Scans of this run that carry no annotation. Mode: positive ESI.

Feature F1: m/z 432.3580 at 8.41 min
95.0821 53
97.1024 60
98.9827 829
99.1200 57
110.0991 50
145.0977 57
148.0840 53
149.0966 50
150.0639 50
151.0719 103
152.0850 51
159.0843 69
164.0837 156
165.9839 48
166.0909 64
173.0983 67
177.0861 48
179.0051 58
180.9932 57
189.0891 126
190.8905 50
191.0642 99
191.1065 973
192.1119 58
193.1082 53
203.1037 73
205.1217 80
210.9923 53
267.0919 50
325.3043 50
414.3414 108
415.3597 94
429.3239 51
430.3355 58
430.3771 62
432.3581 999

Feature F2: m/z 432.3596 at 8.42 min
83.0877 65
97.0998 67
98.9829 808
99.1139 53
135.0857 55
136.0831 55
151.0714 124
163.1088 103
164.0800 429
165.0588 95
165.0890 158
167.0633 99
176.0801 109
179.0005 53
185.1578 72
189.0940 126
191.0816 82
191.1047 999
192.1187 99
194.9970 84
203.1080 57
205.1225 63
213.0062 53
217.1194 55
231.1305 78
235.1694 55
267.1759 93
291.2058 53
320.2260 61
321.1849 55
325.3062 261
354.2401 59
414.3547 175
415.3534 99
430.3831 107
432.3608 574

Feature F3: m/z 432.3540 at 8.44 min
98.9827 999
109.0993 42
116.9926 145
135.0728 42
143.1058 52
145.0974 55
151.0709 97
153.0530 65
164.0814 57
165.0887 63
173.0955 48
178.9999 79
180.9785 42
181.0855 55
189.0818 77
191.0817 42
191.1046 549
193.1059 50
203.0993 57
206.1232 42
213.1632 71
214.1261 77
215.0035 46
227.1787 50
267.0143 52
267.1694 67
283.2642 44
303.2459 61
325.3030 107
373.7729 48
381.2861 50
414.3386 63
429.3666 65
430.2884 54
430.3552 69
430.4004 52

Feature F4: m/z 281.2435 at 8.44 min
81.0674 491
83.0835 999
85.0981 365
97.1011 507
111.1064 428
120.0892 491
125.1247 428
133.0900 650
151.1120 333
178.9937 587
241.8535 460
245.2186 365
246.2276 270
247.1722 285
263.2194 301
263.2360 476
266.2878 380
279.2313 571

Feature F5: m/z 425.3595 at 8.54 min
81.0286 38
87.0444 40
109.0987 45
121.0285 58
159.1165 47
167.2176 36
168.0699 55
170.1512 53
173.0862 38
175.1174 75
184.1345 51
186.0876 49
194.9769 51
203.1364 30
233.1505 49
253.1961 70
285.2446 51
307.2441 38
315.2726 36
349.3162 45
406.3826 36
423.3098 117
423.3884 45
425.3575 999

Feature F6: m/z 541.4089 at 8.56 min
81.0326 43
83.0832 49
85.0989 45
87.0443 55
89.0564 52
96.0803 49
141.0907 42
150.1367 34
179.0856 37
179.1794 39
193.1950 34
218.9326 45
239.1745 42
259.1474 37
271.2363 36
275.2310 45
282.0576 45
282.2874 61
283.2792 115
308.2589 43
311.2955 106
312.2863 42
357.2866 37
372.9699 37
424.2820 36
431.1708 34
472.4222 55
477.3119 42
538.4310 64
538.4838 54
538.5370 91
538.8970 52
539.3315 36
539.3884 88
539.4355 81
541.4073 999

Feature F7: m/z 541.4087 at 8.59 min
87.0425 118
131.0729 37
146.0393 37
198.0148 23
203.0676 26
215.1831 55
225.1480 37
256.2745 69
273.1400 30
279.2281 37
282.2890 57
283.2774 40
285.2931 29
297.2762 50
300.3071 34
302.2704 52
311.3041 57
312.2891 32
313.3198 43
357.0718 42
371.3573 46
373.8199 50
423.1735 37
471.4004 27
474.4089 30
503.4411 36
523.4659 30
523.5301 26
525.4760 30
525.5095 30
538.4547 44
538.5442 83
539.3910 169
539.4493 24
539.5330 50
541.4100 999

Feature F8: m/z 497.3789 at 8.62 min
87.0470 62
89.0576 49
98.9817 183
111.1107 62
127.0706 36
137.0035 40
155.0114 116
211.1514 34
213.1451 44
215.1828 27
232.0983 36
257.2096 30
267.1771 33
283.1837 33
385.3069 39
403.7865 29
407.4884 31
435.3288 44
455.9747 33
476.3873 30
477.8285 37
481.2849 24
494.5664 50
495.4483 46
497.3791 999

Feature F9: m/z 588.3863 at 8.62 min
86.0598 76
87.0379 67
99.0815 217
115.1116 132
117.0898 338
163.1447 74
171.1406 95
173.1533 199
174.0726 67
175.1325 76
177.1632 88
191.1814 74
197.1348 139
227.1979 731
228.2033 86
233.1601 134
245.9418 120
283.2808 74
311.2911 173
349.2628 67
354.2220 86
390.3562 79
405.3738 83
409.3531 65
495.4001 83
549.4923 150
550.4886 90
558.0060 113
559.0214 81
567.5079 125
568.4945 86
585.4295 113
585.9105 104
586.0381 206
586.4146 76
588.3923 999

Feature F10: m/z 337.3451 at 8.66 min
81.0711 50
95.0837 99
107.0825 71
109.1007 95
111.1155 62
135.1168 43
149.1320 56
154.8849 47
156.1363 69
159.1133 47
226.2196 34
259.1831 65
268.1360 52
296.3424 50
301.2816 54
319.2740 52
320.3388 62
337.3491 999

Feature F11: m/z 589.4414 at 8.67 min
87.0424 136
94.0053 83
99.0771 83
101.0920 89
108.0836 94
115.1116 999
117.0429 86
117.0889 659
137.1125 147
161.1342 83
165.0745 89
165.1643 130
168.1006 94
173.1549 296
175.1338 338
176.1316 230
189.1317 113
199.1254 89
199.1694 504
227.2002 958
233.1813 266
240.1464 77
255.2258 83
288.1935 111
291.2124 108
311.2875 180
334.2029 108
339.2761 108
385.2792 77
416.3115 324
504.3627 77
572.4771 169
586.0313 141
586.3927 122
587.4204 180
587.5299 100

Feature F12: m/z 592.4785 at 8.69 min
87.0439 68
115.1111 78
116.1134 44
117.0906 191
118.0925 54
121.1029 40
125.0923 43
137.1286 49
159.1452 44
173.1156 41
175.1308 169
185.1167 41
199.1676 720
200.1744 64
227.1988 999
228.1827 41
228.2015 61
231.1965 50
233.1749 96
234.1785 47
255.2309 148
300.2926 49
310.3108 106
311.2887 61
339.3270 156
340.3235 59
557.4580 44
577.4705 50
589.3608 47
589.3989 47
590.3998 54
592.4773 518

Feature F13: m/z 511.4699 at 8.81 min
81.0672 64
83.0843 84
85.0989 42
97.0994 70
140.9389 47
143.0839 45
149.1295 52
191.1431 49
193.1910 42
228.2010 49
256.2669 61
313.3176 45
429.4481 42
439.4298 42
458.4490 40
469.2812 70
474.4372 46
475.4479 93
508.3956 49
508.5459 999
509.3747 197
509.4128 88
509.4482 63
509.5507 416

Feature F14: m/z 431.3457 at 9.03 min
98.9827 999
151.0726 45
193.0826 45
267.1691 41
429.2862 121

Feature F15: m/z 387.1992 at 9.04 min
97.0980 60
121.0622 60
122.0688 46
149.0457 46
215.1180 76
225.0354 63
255.1631 49
281.0437 71
283.1558 68
322.3206 49
329.1828 60
341.1831 74
342.2036 71
360.1955 52
371.2418 101
385.1534 85
385.2523 153
387.2014 999

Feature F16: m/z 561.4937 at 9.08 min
121.0985 44
124.0858 196
189.1310 51
227.1992 56
281.2936 143
282.2795 999
283.2855 54
309.3271 188
310.3096 678
311.3183 68
327.3395 114
543.4739 44
545.4768 40
558.8846 42
559.3762 148
559.4842 61
559.5366 47

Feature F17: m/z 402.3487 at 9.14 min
81.0680 50
98.0954 66
107.0714 52
108.0597 42
111.1143 56
122.0666 38
136.0522 310
137.0577 530
138.0664 258
139.0729 72
148.0472 87
150.0613 109
173.0921 46
177.0891 367
179.0993 50
191.0945 36
192.1153 34
256.2196 48
276.2019 32
303.3006 75
360.2992 40
383.4063 52
393.7901 54
400.3076 97
402.3459 999

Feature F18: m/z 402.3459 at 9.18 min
81.0675 22
89.0615 40
97.1024 28
109.0985 33
115.0505 34
136.0494 137
137.0576 313
138.0661 188
149.0598 35
150.0664 67
164.0750 29
176.0817 18
177.0914 225
178.0926 24
185.1289 32
195.1257 26
222.1407 28
227.1978 30
228.2069 24
262.1824 19
291.2641 24
335.9466 42
356.1051 28
367.2590 20
400.3981 19
402.3472 999

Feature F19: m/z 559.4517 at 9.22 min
124.0852 63
199.1703 73
227.1989 999
228.2018 145
255.2310 63
283.2668 51

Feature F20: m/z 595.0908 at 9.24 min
81.0298 541
87.0417 212
90.0627 103
107.0728 129
108.0835 106
115.0741 199
117.0904 999
133.0872 120
156.0927 113
175.1334 618
176.1369 196
186.1193 256
227.1960 103
233.1719 438
233.2014 139
236.2336 143
237.2429 110
244.1662 120
252.2712 110
253.2689 106
262.1869 126
264.2405 116
264.2689 355
281.2541 123
283.8676 123
310.3127 445
311.2960 156
329.7487 106
448.8152 106
532.5178 123
576.5787 292
577.5576 106
591.5150 106
592.4739 133
593.4037 133
593.4857 120

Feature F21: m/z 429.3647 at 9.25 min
81.0722 94
107.0465 81
109.1081 118
122.1034 74
133.0983 81
137.1357 74
149.0947 205
151.0768 62
161.0944 59
163.1123 136
165.0535 261
165.0898 999
166.0951 89
167.0696 259
173.0942 121
173.1260 64
175.1136 59
177.0892 111
178.0592 59
179.1027 59
187.1106 89
191.1043 160
200.2043 59
204.1026 69
205.1246 111
219.1337 133
221.9822 104
235.1286 67
247.1670 123
266.2571 64
289.2231 72
333.2435 67
336.3286 62
346.2910 86
411.3582 89
427.2988 281

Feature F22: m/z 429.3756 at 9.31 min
81.0698 111
101.0976 168
125.0334 146
135.0756 186
144.1921 115
151.0721 111
152.1515 124
161.0557 150
162.0673 106
163.1114 199
165.0901 999
166.0963 111
167.0714 150
174.0965 133
175.0805 172
177.0891 385
178.0985 146
179.0603 124
179.1371 155
191.1054 203
195.1057 181
196.0975 133
203.1057 234
203.1958 133
205.1216 318
206.1030 159
208.1052 124
219.1331 230
220.1428 111
250.1507 119
331.2754 133
401.3378 234
413.3121 115
414.3379 115
427.2995 738
427.3566 190

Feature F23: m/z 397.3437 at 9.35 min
97.0688 101
97.1290 81
125.1319 118
142.1217 86
156.0870 50
186.0912 48
191.0999 50
198.2307 48
200.2008 55
201.1620 48
256.2202 48
256.2670 40
299.1283 45
309.2318 50
311.1570 70
327.2725 75
328.2767 48
350.3283 83
355.3857 65
379.3123 50
395.0709 48
395.3662 86
397.3488 999

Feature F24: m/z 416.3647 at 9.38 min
93.0678 38
111.0421 37
123.0804 122
133.1004 37
135.0800 64
137.0616 39
149.0928 70
150.0643 145
151.0750 879
152.0769 115
153.0461 54
158.0807 46
162.0634 42
163.0759 59
165.0959 38
177.0900 102
188.1211 35
191.1033 131
205.1211 68
206.1206 35
219.1324 37
229.1603 66
231.1702 43
414.2957 101
414.3747 83
416.3615 999

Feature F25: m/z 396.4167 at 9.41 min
81.0436 38
87.0408 30
97.0645 32
142.1202 26
143.0857 25
144.1385 32
172.1554 26
173.1717 32
229.0365 32
279.2248 48
371.0156 26
377.3225 50
379.3385 30
380.2458 20
394.2198 24
394.2814 27
396.4216 999

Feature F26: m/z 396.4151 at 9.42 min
83.0831 38
97.0654 37
123.0749 31
125.1294 32
144.1369 100
172.1679 29
219.1781 35
228.2313 29
284.3283 27
290.3042 38
350.2583 21
394.2311 58
396.4186 999

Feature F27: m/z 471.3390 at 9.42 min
86.0946 172
98.9809 175
108.0835 84
183.1049 78
254.0983 62
260.2338 81
304.9400 50
346.3195 94
380.3007 78
429.3501 87
443.4077 72
468.3464 66
469.1837 165
469.3203 56
469.3534 75
471.3334 999

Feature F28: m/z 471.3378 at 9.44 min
98.9841 874
107.0831 937
221.0181 718
252.1247 781
267.1716 937
291.2106 593
311.0831 905
361.1595 500
411.3094 562
423.3095 687
428.3797 749
431.3484 562
468.3910 749
469.3127 812
469.3599 781
469.4068 968
469.4606 999

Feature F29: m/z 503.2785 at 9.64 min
109.1025 72
181.1555 64
194.1180 46
220.1776 95
271.1470 69
279.1727 66
283.2705 72
327.1227 90
401.2414 49
415.0214 46
488.3809 90
492.2758 72
501.3431 410
501.4161 101
501.4542 49
501.5051 61
503.2814 999

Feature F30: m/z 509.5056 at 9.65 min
117.0891 65
133.0855 87
161.1279 70
204.0890 53
226.2159 143
230.2469 65
247.1701 79
253.2611 219
254.2430 351
255.2532 67
256.2639 84
266.2075 53
271.2748 87
281.2940 123
282.2435 53
282.2744 452
283.2783 188
284.2812 67
299.2993 208
300.3043 53
310.3064 65
313.0898 56
397.1431 59
449.2212 51
464.4281 53
469.3328 45
494.4678 59
506.3468 98
507.1961 112
507.3257 56
507.4633 65
509.5079 999

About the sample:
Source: Homo sapiens
Mass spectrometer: maXis
Study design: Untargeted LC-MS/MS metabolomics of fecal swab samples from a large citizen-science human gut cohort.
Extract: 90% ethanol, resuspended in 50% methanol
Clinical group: healthy
Material: feces
Study: AmericanGut3K dataset
